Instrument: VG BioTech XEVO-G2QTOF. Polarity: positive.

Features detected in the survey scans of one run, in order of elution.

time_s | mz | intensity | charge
329 | 1161.469 | 3.4e2 | -
329 | 639.191 | 3.2e2 | -
329 | 379.122 | 3.2e2 | -
329 | 1453.078 | 2.7e2 | 2
329 | 1452.599 | 2.6e2 | -
329 | 433.227 | 2.5e2 | -
329 | 1143.451 | 2.3e2 | -
329 | 711.314 | 2.0e2 | -
329 | 109.064 | 1.6e2 | -
331 | 766.375 | 5.8e2 | -
331 | 1205.432 | 3.9e2 | -
331 | 1152.980 | 3.2e2 | -
332 | 1192.949 | 5.9e2 | 2
332 | 125.060 | 4.2e2 | -
332 | 107.085 | 3.8e2 | -
332 | 147.116 | 3.1e2 | -
332 | 421.274 | 2.4e2 | -
333 | 618.257 | 4.8e2 | -
333 | 123.117 | 1.3e2 | -
336 | 527.274 | 2.1e2 | -
337 | 195.064 | 1.6e2 | -
337 | 437.265 | 1.6e2 | -
337 | 235.201 | 1.6e2 | -
338 | 471.278 | 4.6e2 | -
338 | 233.194 | 3.1e2 | -
338 | 552.227 | 2.0e2 | -
338 | 191.139 | 1.6e2 | -
338 | 110.021 | 1.4e2 | -
339 | 303.234 | 4.6e2 | -
339 | 285.223 | 3.2e2 | -
339 | 229.184 | 2.7e2 | -
339 | 457.287 | 2.2e2 | -
339 | 233.151 | 1.8e2 | -
340 | 365.145 | 6.1e2 | -
340 | 576.298 | 5.9e2 | 1
340 | 571.186 | 5.9e2 | -
340 | 109.027 | 3.6e2 | -
340 | 169.050 | 3.3e2 | -
340 | 111.019 | 3.3e2 | -
340 | 590.276 | 3.1e2 | -
340 | 553.299 | 2.5e2 | -
340 | 85.028 | 1.9e2 | -
341 | 541.268 | 4.5e2 | -
341 | 367.121 | 2.3e2 | -
341 | 173.133 | 1.8e2 | -
341 | 1075.531 | 1.6e2 | -
344 | 653.329 | 5.7e2 | -
344 | 259.203 | 5.0e2 | -
344 | 551.291 | 4.1e2 | -
344 | 691.373 | 3.9e2 | -
344 | 281.150 | 2.4e2 | -
344 | 235.173 | 1.4e2 | -
345 | 187.095 | 2.3e2 | -
347 | 1353.621 | 5.0e2 | -
347 | 255.208 | 4.5e2 | -
347 | 612.276 | 2.1e2 | -
347 | 133.103 | 1.5e2 | -
347 | 271.209 | 1.5e2 | -
347 | 514.314 | 1.4e2 | -
347 | 584.259 | 1.4e2 | -
348 | 735.308 | 5.8e2 | 1
348 | 602.272 | 4.4e2 | -
348 | 766.378 | 3.5e2 | -
348 | 397.217 | 2.4e2 | -
348 | 1404.100 | 2.3e2 | -
348 | 161.130 | 1.6e2 | -
351 | 265.160 | 5.8e2 | -
351 | 1169.975 | 4.6e2 | -
351 | 973.536 | 4.1e2 | -
351 | 107.085 | 2.7e2 | -
351 | 919.513 | 2.2e2 | -
351 | 992.540 | 1.6e2 | -
351 | 956.546 | 1.4e2 | -
351 | 687.344 | 1.2e2 | -
353 | 623.201 | 3.7e2 | 1
353 | 382.130 | 2.3e2 | -
354 | 623.189 | 3.2e2 | 1
354 | 673.360 | 2.4e2 | -
354 | 407.301 | 2.1e2 | -
355 | 535.287 | 5.6e2 | -
355 | 177.048 | 2.2e2 | -
355 | 443.322 | 2.1e2 | -
355 | 534.293 | 1.5e2 | -
359 | 127.039 | 2.7e2 | -
359 | 270.225 | 1.5e2 | -
359 | 130.967 | 1.5e2 | -
359 | 153.128 | 1.3e2 | -
359 | 439.280 | 6.2e2 | -
359 | 217.193 | 3.8e2 | -
359 | 423.257 | 2.1e2 | -
359 | 469.246 | 2.0e2 | -
359 | 574.281 | 1.6e2 | -
359 | 465.243 | 1.3e2 | -
359 | 767.361 | 1.3e2 | -
359 | 569.240 | 3.2e2 | -
359 | 733.363 | 2.6e2 | -
359 | 690.368 | 2.3e2 | -
359 | 442.317 | 1.3e2 | -
360 | 407.295 | 4.6e2 | -
360 | 707.360 | 4.2e2 | -
360 | 128.950 | 1.5e2 | -
360 | 259.202 | 1.3e2 | -
360 | 487.278 | 1.3e2 | -
360 | 691.362 | 2.5e2 | -
360 | 536.297 | 1.4e2 | -
360 | 457.300 | 1.3e2 | -
361 | 439.287 | 4.9e2 | -
361 | 443.313 | 3.6e2 | 1
361 | 317.176 | 2.8e2 | -
361 | 551.278 | 2.7e2 | -
361 | 541.212 | 4.4e2 | -
361 | 533.232 | 3.3e2 | -
361 | 767.378 | 2.1e2 | -
361 | 255.194 | 1.9e2 | -
361 | 537.254 | 1.4e2 | -
361 | 431.213 | 1.3e2 | -
362 | 449.232 | 6.1e2 | -
362 | 1007.529 | 5.3e2 | -
362 | 509.184 | 4.3e2 | 1
362 | 750.370 | 2.7e2 | -
362 | 533.280 | 2.5e2 | -
362 | 587.330 | 1.7e2 | -
362 | 111.520 | 1.4e2 | -
363 | 467.239 | 3.9e2 | -
363 | 551.221 | 2.8e2 | -
363 | 1043.463 | 2.4e2 | -
363 | 673.345 | 1.8e2 | -
363 | 175.150 | 1.6e2 | -
363 | 542.223 | 1.4e2 | -
363 | 323.256 | 1.4e2 | -
363 | 426.304 | 1.4e2 | -
363 | 303.232 | 6.0e2 | -
363 | 288.237 | 2.6e2 | -
363 | 151.112 | 2.1e2 | -
363 | 193.122 | 3.1e2 | -
363 | 186.957 | 2.2e2 | -
363 | 593.294 | 1.4e2 | -
363 | 616.368 | 1.2e2 | -
363 | 329.251 | 1.2e2 | -
364 | 749.388 | 5.6e2 | -
364 | 501.323 | 2.7e2 | -
364 | 159.118 | 2.4e2 | -
364 | 147.117 | 1.9e2 | -
364 | 707.371 | 1.6e2 | -
364 | 227.177 | 1.3e2 | -
364 | 520.286 | 3.6e2 | -
364 | 621.365 | 1.8e2 | -
364 | 537.267 | 1.6e2 | -
364 | 184.988 | 1.5e2 | -
364 | 568.217 | 1.5e2 | -
364 | 128.948 | 1.2e2 | -
365 | 442.294 | 2.1e2 | -
365 | 177.054 | 2.0e2 | -
365 | 549.320 | 1.8e2 | -
365 | 169.976 | 1.4e2 | -
365 | 537.246 | 4.0e2 | -
365 | 271.240 | 2.0e2 | -
365 | 224.166 | 2.0e2 | -
365 | 425.306 | 3.6e2 | -
365 | 439.280 | 2.0e2 | -
365 | 170.091 | 1.4e2 | -
365 | 525.206 | 1.2e2 | -
366 | 533.225 | 3.4e2 | -
366 | 553.242 | 2.5e2 | -
366 | 255.215 | 2.2e2 | -
366 | 302.226 | 1.4e2 | -
366 | 186.960 | 1.8e2 | -
366 | 639.251 | 1.5e2 | -
366 | 135.114 | 1.4e2 | -
368 | 177.056 | 2.6e2 | -
368 | 553.287 | 2.3e2 | -
368 | 525.270 | 1.7e2 | -
368 | 265.164 | 1.6e2 | -
368 | 504.276 | 1.4e2 | -
368 | 590.277 | 1.3e2 | -
368 | 609.270 | 5.9e2 | -
368 | 110.019 | 2.5e2 | -
368 | 525.260 | 1.6e2 | -
368 | 290.086 | 1.3e2 | -
368 | 288.236 | 3.3e2 | -
368 | 209.155 | 1.8e2 | -
368 | 532.329 | 3.3e2 | -
368 | 467.234 | 2.8e2 | -
368 | 288.243 | 2.4e2 | -
368 | 504.291 | 2.3e2 | -
368 | 525.279 | 2.1e2 | -
368 | 525.213 | 1.7e2 | -
368 | 123.083 | 1.5e2 | -
368 | 517.285 | 1.4e2 | -
368 | 520.263 | 1.2e2 | -
368 | 119.084 | 1.2e2 | -
368 | 549.274 | 1.2e2 | -
368 | 339.108 | 1.2e2 | -
368 | 203.178 | 5.5e2 | -
368 | 469.259 | 4.7e2 | -
368 | 707.365 | 4.5e2 | 1
368 | 255.200 | 2.4e2 | -
368 | 530.308 | 2.0e2 | -
368 | 123.117 | 1.7e2 | -
368 | 433.229 | 1.6e2 | -
368 | 673.364 | 1.5e2 | -
368 | 526.222 | 1.2e2 | -
369 | 201.164 | 4.3e2 | -
369 | 551.234 | 4.1e2 | -
369 | 305.250 | 2.8e2 | -
369 | 767.392 | 2.4e2 | -
369 | 149.135 | 2.0e2 | -
369 | 213.163 | 1.9e2 | -
369 | 219.175 | 1.2e2 | -
369 | 439.289 | 2.4e2 | -
369 | 121.101 | 1.7e2 | -
369 | 583.231 | 1.4e2 | -
369 | 499.243 | 1.2e2 | -
369 | 112.018 | 3.5e2 | -
369 | 305.246 | 2.6e2 | -
369 | 381.133 | 1.4e2 | -
369 | 143.107 | 1.2e2 | -
370 | 568.229 | 5.3e2 | -
370 | 469.253 | 5.0e2 | -
370 | 215.181 | 2.7e2 | -
370 | 467.240 | 2.5e2 | -
370 | 487.263 | 2.1e2 | -
370 | 588.347 | 1.5e2 | -
370 | 536.293 | 1.4e2 | -
370 | 520.285 | 1.2e2 | -
370 | 423.286 | 5.6e2 | -
370 | 451.248 | 4.2e2 | -
370 | 505.232 | 2.7e2 | -
370 | 784.404 | 2.3e2 | -
370 | 295.231 | 2.1e2 | -
371 | 621.365 | 1.7e2 | -
371 | 405.279 | 4.6e2 | -
371 | 153.127 | 1.9e2 | -
371 | 90.507 | 1.6e2 | -
371 | 130.968 | 1.5e2 | -
372 | 553.296 | 2.5e2 | -
372 | 217.199 | 2.4e2 | -
372 | 408.298 | 2.0e2 | -
372 | 419.252 | 1.6e2 | -
372 | 469.269 | 1.4e2 | -
372 | 319.231 | 2.7e2 | -
372 | 235.206 | 1.7e2 | -
372 | 1073.515 | 1.6e2 | -
372 | 255.194 | 1.4e2 | -
372 | 95.085 | 1.4e2 | -
372 | 391.265 | 1.3e2 | -
373 | 533.218 | 4.7e2 | -
373 | 177.050 | 2.1e2 | -
373 | 690.360 | 2.0e2 | -
373 | 444.308 | 1.9e2 | -
373 | 389.283 | 1.2e2 | -
373 | 485.254 | 5.7e2 | -
373 | 367.158 | 3.1e2 | -
373 | 568.226 | 2.9e2 | -
373 | 455.268 | 2.2e2 | -
373 | 237.183 | 1.8e2 | -
373 | 487.255 | 1.3e2 | -
373 | 1021.492 | 1.3e2 | -
374 | 1039.502 | 5.4e2 | -
374 | 437.268 | 4.3e2 | -
374 | 586.273 | 3.1e2 | -
374 | 568.241 | 2.7e2 | -
374 | 417.240 | 2.1e2 | -
374 | 1155.462 | 1.5e2 | -
374 | 365.138 | 4.8e2 | -
374 | 1059.533 | 3.9e2 | -
374 | 614.306 | 3.5e2 | -
374 | 159.115 | 1.8e2 | -
374 | 288.246 | 1.8e2 | -
374 | 537.242 | 1.6e2 | -
374 | 515.216 | 1.5e2 | -
374 | 345.205 | 1.4e2 | -
376 | 553.245 | 5.8e2 | -
376 | 203.179 | 4.0e2 | -
376 | 295.228 | 2.6e2 | -
376 | 425.157 | 2.5e2 | -
376 | 135.117 | 2.2e2 | -
376 | 505.209 | 2.1e2 | -
376 | 585.233 | 2.1e2 | -
376 | 425.269 | 2.0e2 | -
376 | 436.250 | 1.9e2 | -
376 | 536.298 | 1.9e2 | -
376 | 121.099 | 1.8e2 | -
376 | 154.989 | 1.5e2 | -
376 | 293.212 | 1.4e2 | -
376 | 171.994 | 1.4e2 | -
376 | 187.148 | 1.4e2 | -
376 | 119.084 | 1.3e2 | -
377 | 547.198 | 5.5e2 | -
377 | 133.102 | 3.0e2 | -
377 | 467.234 | 2.8e2 | -
377 | 421.244 | 2.3e2 | -
377 | 517.272 | 1.8e2 | -
377 | 588.338 | 1.7e2 | -
377 | 689.358 | 1.2e2 | -
377 | 363.121 | 4.7e2 | -
377 | 553.223 | 2.7e2 | -
377 | 449.223 | 2.6e2 | -
377 | 609.287 | 1.7e2 | -
377 | 151.075 | 1.5e2 | -
377 | 433.231 | 1.4e2 | -
377 | 241.218 | 1.3e2 | -
378 | 411.325 | 4.2e2 | -
378 | 267.175 | 3.5e2 | -
378 | 506.194 | 2.1e2 | -
378 | 565.212 | 2.1e2 | -
378 | 217.193 | 2.0e2 | -
378 | 469.260 | 1.9e2 | -
378 | 553.304 | 1.8e2 | -
378 | 153.132 | 1.7e2 | -
378 | 602.314 | 2.4e2 | -
378 | 439.285 | 2.2e2 | -
378 | 175.146 | 2.0e2 | -
378 | 671.350 | 1.9e2 | -
378 | 412.336 | 1.7e2 | -
378 | 147.119 | 1.5e2 | -
378 | 257.191 | 1.2e2 | -
378 | 609.264 | 3.3e2 | -
378 | 549.277 | 2.6e2 | -
378 | 270.234 | 2.6e2 | -
378 | 231.051 | 2.3e2 | -
378 | 330.252 | 1.9e2 | -
378 | 409.272 | 1.9e2 | -
378 | 393.304 | 1.5e2 | -
378 | 424.295 | 1.5e2 | -
378 | 312.237 | 1.3e2 | -
379 | 287.200 | 2.5e2 | -
379 | 600.290 | 1.8e2 | -
379 | 133.097 | 1.5e2 | -
379 | 421.274 | 1.4e2 | -
379 | 439.274 | 1.2e2 | -
379 | 535.247 | 4.8e2 | -
379 | 535.226 | 4.3e2 | -
379 | 363.129 | 3.5e2 | -
379 | 567.243 | 3.2e2 | -
379 | 449.237 | 1.9e2 | -
379 | 295.222 | 1.6e2 | -
379 | 111.521 | 1.5e2 | -
379 | 455.281 | 3.1e2 | 1
379 | 393.322 | 2.5e2 | -
379 | 302.223 | 2.1e2 | -
379 | 381.139 | 2.0e2 | -
379 | 215.176 | 1.4e2 | -
380 | 509.179 | 2.8e2 | -
380 | 571.359 | 2.4e2 | -
380 | 425.266 | 1.9e2 | -
380 | 623.250 | 1.9e2 | -
380 | 130.966 | 1.8e2 | -
380 | 485.246 | 1.6e2 | -
380 | 158.959 | 4.0e2 | -
380 | 437.276 | 1.4e2 | -
380 | 163.038 | 1.4e2 | -
381 | 153.124 | 2.4e2 | -
381 | 197.157 | 1.2e2 | -
381 | 506.302 | 5.5e2 | 1
381 | 527.237 | 5.3e2 | -
381 | 506.316 | 4.6e2 | -
381 | 751.413 | 2.3e2 | -
381 | 169.122 | 1.7e2 | -
381 | 599.282 | 1.6e2 | -
382 | 534.341 | 6.0e2 | 1
382 | 435.244 | 3.6e2 | -
382 | 551.230 | 3.5e2 | -
382 | 112.520 | 1.5e2 | -
382 | 527.247 | 4.1e2 | -
382 | 472.274 | 2.1e2 | -
383 | 441.305 | 2.0e2 | -
383 | 171.099 | 1.7e2 | -
383 | 269.228 | 4.8e2 | -
383 | 505.302 | 4.0e2 | -
383 | 415.224 | 2.1e2 | -
383 | 487.270 | 1.5e2 | -
383 | 249.166 | 1.4e2 | -
383 | 973.535 | 3.1e2 | -
383 | 186.956 | 2.7e2 | -
383 | 415.233 | 2.1e2 | -
383 | 286.187 | 2.0e2 | -
383 | 549.255 | 1.6e2 | -
383 | 407.281 | 1.5e2 | -
383 | 303.234 | 1.2e2 | -
384 | 283.170 | 4.1e2 | -
384 | 185.079 | 3.5e2 | -
384 | 1011.479 | 2.1e2 | -
384 | 167.069 | 1.9e2 | -
384 | 139.077 | 1.7e2 | -
384 | 169.977 | 1.7e2 | -
384 | 269.185 | 1.7e2 | -
385 | 609.250 | 2.2e2 | -
386 | 709.381 | 2.5e2 | -
386 | 295.222 | 1.7e2 | -
386 | 158.003 | 1.3e2 | -
386 | 516.218 | 5.6e2 | -
386 | 407.300 | 4.4e2 | 1
386 | 273.218 | 2.1e2 | -
386 | 536.295 | 2.0e2 | -
386 | 205.072 | 2.0e2 | -
386 | 417.243 | 2.0e2 | -
386 | 203.177 | 1.3e2 | -
386 | 149.132 | 1.8e2 | -
386 | 689.356 | 1.7e2 | -
